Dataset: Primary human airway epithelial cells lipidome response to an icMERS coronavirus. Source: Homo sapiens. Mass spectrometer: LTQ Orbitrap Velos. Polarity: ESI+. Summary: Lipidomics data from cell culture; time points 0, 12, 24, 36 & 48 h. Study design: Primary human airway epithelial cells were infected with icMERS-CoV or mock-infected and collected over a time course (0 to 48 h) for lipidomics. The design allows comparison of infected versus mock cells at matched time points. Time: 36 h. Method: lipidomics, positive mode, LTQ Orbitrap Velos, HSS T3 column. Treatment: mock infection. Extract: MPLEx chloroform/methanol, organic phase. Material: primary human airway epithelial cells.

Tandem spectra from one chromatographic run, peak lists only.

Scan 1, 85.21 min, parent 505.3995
         mz  I(rel) [%]
    253.137           7
    282.162          17
    283.208          17
    349.339          10
    359.382           7
    360.226          10
    376.443           7
    411.338           7
    417.133          24
    420.207           8
    421.034          22
    428.333           8
    431.322          11
    443.436           8
    446.652          30
    447.717          12
    463.269          14
    469.407          15
    487.457         100
    488.416          32
    489.165          14
    497.005          44

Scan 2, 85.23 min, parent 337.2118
         mz  I(rel) [%]
    105.115           6
    168.942           8
    179.050           9
    180.096          13
    207.139           8
    209.053           7
    212.205           6
    236.214           5
    252.944          10
    263.264          13
    276.129           7
    277.179          32
    278.195          12
    279.111          22
    280.352           9
    281.268           8
    291.270           7
    293.318           7
    294.691           8
    305.330           7
    319.225         100
    320.284          21

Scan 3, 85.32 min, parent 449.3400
         mz  I(rel) [%]
    141.131          18
    142.154          10
    290.322          12
    291.188          29
    323.175           8
    347.253           8
    349.167           9
    350.130          11
    361.329          10
    364.104          15
    365.105          15
    367.215           8
    389.193          21
    390.121          10
    391.282          29
    392.266           9
    407.209          11
    414.508           8
    431.391         100
    432.335          41
    433.159          15
    440.828          11

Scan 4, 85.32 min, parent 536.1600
         mz  I(rel) [%]
    149.045          38
    167.055          14
    221.084          10
    223.063          10
    239.094           6
    281.050          55
    299.061          95
    302.908           9
    320.919          17
    322.914           9
    341.017           7
    344.975          14
    358.843          10
    359.028          14
    415.035          53
    417.856          48
    433.851           8
    434.859           9
    451.861          14
    476.758          11
    476.869         100
    503.107           9

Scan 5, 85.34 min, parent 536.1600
         mz  I(rel) [%]
    281.004          22
    476.856           5
    503.108          40
    519.121         100

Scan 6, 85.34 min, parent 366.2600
         mz  I(rel) [%]
    113.096          31
    120.083          24
    154.120         100
    206.961          31
    220.124          27
    227.902          31
    268.301          41
    281.114          42
    299.074          26

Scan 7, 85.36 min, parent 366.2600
         mz  I(rel) [%]
    133.831          14
    154.204          35
    169.126          13
    181.141          17
    221.148          15
    223.182          10
    262.124          20
    265.149          16
    268.257          25
    279.190          20
    281.093          36
    282.146          17
    284.324          14
    305.016          11
    306.154          60
    307.333          40
    308.199          44
    309.196          69
    323.361          10
    324.107          26
    348.264         100
    349.313          58

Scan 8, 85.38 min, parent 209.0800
         mz  I(rel) [%]
    124.095           6
    149.069          98
    151.125           6
    152.084          18
    167.053          51
    191.143         100
    192.166           6

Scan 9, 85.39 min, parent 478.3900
         mz  I(rel) [%]
    263.900          16
    281.911           8
    304.903          16
    322.914          36
    360.838          55
    418.855           9
    419.851         100

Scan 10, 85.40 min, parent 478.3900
         mz  I(rel) [%]
    336.007           5
    357.164           8
    360.931          10
    375.121           7
    393.345          28
    394.089          13
    403.410           5
    404.441           6
    415.218           8
    418.411          33
    419.474          27
    420.279          22
    421.293           8
    433.658          10
    436.202          11
    436.945          11
    443.506           8
    453.469           5
    460.437         100
    461.387          70
    462.304          11
    469.729           7

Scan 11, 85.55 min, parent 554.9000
         mz  I(rel) [%]
    314.191           6
    470.323           8
    495.003          12
    496.504           5
    497.182           5
    536.583          17
    537.811         100

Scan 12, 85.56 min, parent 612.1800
         mz  I(rel) [%]
    149.044          25
    167.054           9
    221.084          28
    222.083           8
    223.081           9
    239.094          18
    241.091           6
    281.051          10
    282.051           5
    283.049           8
    285.009          31
    286.010           9
    287.006          24
    299.061          19
    300.061           7
    301.058          14
    355.069          56
    356.069          35
    357.066         100
    402.982          13
    417.032          11
    420.991          11

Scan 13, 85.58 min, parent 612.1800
         mz  I(rel) [%]
    221.086           5
    281.075           4
    283.143           5
    355.031          62
    356.045          37
    357.034         100
    357.872           4
    371.141           8
    373.133           9
    527.079           5
    552.157           5
    579.120           5
    593.649           9
    594.734          13
    595.540          12

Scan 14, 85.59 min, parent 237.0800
         mz  I(rel) [%]
    116.968          36
    134.978           4
    195.036         100
    237.082          13

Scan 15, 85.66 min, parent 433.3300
         mz  I(rel) [%]
     98.984         100
    149.023          13
    154.120           8
    208.952          21
    210.949          27
    267.247           4
    320.922           5
    392.848           8
    408.769           5

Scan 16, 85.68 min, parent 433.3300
         mz  I(rel) [%]
    127.146          41
    155.098          15
    210.964           9
    235.106           9
    238.976          10
    250.230           9
    275.132         100
    285.077           9
    288.021           9
    289.124          85
    293.226          19
    302.112           8
    307.217          36
    319.032          16
    320.891          89
    322.961          70
    348.254          14
    373.078          33
    375.043          44
    376.070           8
    415.276          70
    416.322          67

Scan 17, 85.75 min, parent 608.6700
         mz  I(rel) [%]
    463.339           8
    548.379           8
    550.668           6
    552.398          16
    590.748          86
    591.650         100
    592.513           6

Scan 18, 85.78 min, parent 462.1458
         mz  I(rel) [%]
    377.237           7
    401.943           8
    443.495           6
    444.543          24
    445.207         100
    446.169           4

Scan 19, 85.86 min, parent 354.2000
         mz  I(rel) [%]
    103.049         100
    118.069          48
    175.025          63
    336.176           6
    337.198          42

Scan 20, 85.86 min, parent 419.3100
         mz  I(rel) [%]
    149.023          27
    360.838         100

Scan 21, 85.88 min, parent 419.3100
         mz  I(rel) [%]
     85.122          11
    127.096          51
    149.000          19
    275.215         100
    293.133          27
    359.153          12
    360.985           9
    401.305          13
    402.262           8

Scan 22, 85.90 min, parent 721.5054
         mz  I(rel) [%]
    184.102          27
    574.806          25
    575.639          29
    580.807          26
    591.374          27
    595.434          94
    605.025          32
    617.316          32
    636.322          35
    637.161          31
    661.477         100
    662.506          46
    663.276          27
    677.515          31
    679.522          24
    689.637          28
    691.652          72
    695.046          25
    702.763          43
    703.738          86
    704.711          73
    705.593          28

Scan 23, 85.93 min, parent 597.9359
         mz  I(rel) [%]
    277.172          15
    325.218          15
    441.514          15
    444.019          19
    451.859          21
    466.367          23
    480.180          18
    482.432          24
    497.339          15
    510.346          18
    513.048          82
    537.390          57
    538.083          38
    538.984          32
    539.698          24
    540.475          19
    562.380          22
    563.507          15
    579.559          54
    580.500          80
    581.506         100
    589.621          15

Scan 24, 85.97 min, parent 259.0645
         mz  I(rel) [%]
    128.920           9
    133.033           5
    156.193          11
    157.006           9
    158.081           7
    159.021           6
    162.107         100
    174.096           5
    181.026          10
    185.139          48
    187.124           6
    198.155          30
    200.229          11
    201.111          20
    203.213          17
    215.987           6
    217.185          45
    218.035           8
    229.160          39
    240.287          24
    241.262          59
    242.206          33

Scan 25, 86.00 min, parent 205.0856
         mz  I(rel) [%]
    121.115           5
    135.133           5
    147.086          19
    148.157           8
    149.067          46
    162.026           6
    163.120         100
    164.005          38
    169.159           4
    177.214           9
    187.143          30
    188.171          26

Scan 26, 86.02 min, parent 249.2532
         mz  I(rel) [%]
    118.122          37
    132.138         100

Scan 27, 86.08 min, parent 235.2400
         mz  I(rel) [%]
    118.122         100
    132.100           6
    138.145          12
    175.130           5
    178.191          20
    193.029          11
    217.171           5

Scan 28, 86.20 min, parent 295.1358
         mz  I(rel) [%]
    100.049           5
    138.042           5
    178.131           9
    179.125           4
    180.224          17
    181.195          17
    182.149           8
    220.237           8
    235.205          14
    237.128          12
    238.211         100
    239.124           8
    249.161           5
    252.224           4
    253.190           5
    259.309           4
    263.292           5
    266.950          10
    278.296          38

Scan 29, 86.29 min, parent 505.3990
         mz  I(rel) [%]
    221.182           7
    253.091           6
    267.120           5
    281.057           8
    282.090           5
    283.147          10
    332.227           8
    417.109          10
    420.439          25
    421.126          13
    421.740           6
    429.394          12
    443.511           5
    445.492          32
    447.416          16
    460.767          14
    463.400           8
    469.810           5
    487.434         100
    488.459          31
    489.388           8
    496.967          27

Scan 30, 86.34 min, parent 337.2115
         mz  I(rel) [%]
    105.049           7
    179.038          21
    179.926          10
    193.110           7
    221.143          12
    223.172           8
    235.175           6
    238.217           9
    239.200           9
    249.208          15
    250.812           9
    252.093          11
    253.185          13
    255.135           7
    261.273           7
    277.115          40
    279.280          35
    280.298          13
    295.219          25
    301.726          16
    319.349         100
    320.321          23
